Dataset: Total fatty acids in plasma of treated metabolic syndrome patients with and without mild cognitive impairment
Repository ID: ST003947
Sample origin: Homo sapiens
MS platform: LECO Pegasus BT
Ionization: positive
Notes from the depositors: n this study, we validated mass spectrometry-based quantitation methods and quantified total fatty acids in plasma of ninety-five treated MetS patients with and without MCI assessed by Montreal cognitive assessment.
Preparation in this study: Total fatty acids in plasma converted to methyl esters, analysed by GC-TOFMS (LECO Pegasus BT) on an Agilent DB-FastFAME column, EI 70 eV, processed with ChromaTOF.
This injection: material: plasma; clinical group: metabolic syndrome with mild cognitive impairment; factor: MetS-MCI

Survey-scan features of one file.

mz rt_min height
74.036 4.14 2.6e5
74.036 10.41 3.0e5
87.044 10.41 2.2e5
55.054 10.41 4.9e4
55.054 10.79 4.2e3
69.070 10.79 3.5e3
74.036 10.79 3.4e3
74.036 13.26 4.3e4
55.054 13.64 4.0e4
69.070 13.64 3.5e4
74.036 13.64 3.4e4
87.044 13.64 2.4e4
55.054 17.17 4.9e2
79.054 18.91 1.2e4
67.054 18.91 7.1e3
74.015 22.21 1.2e2
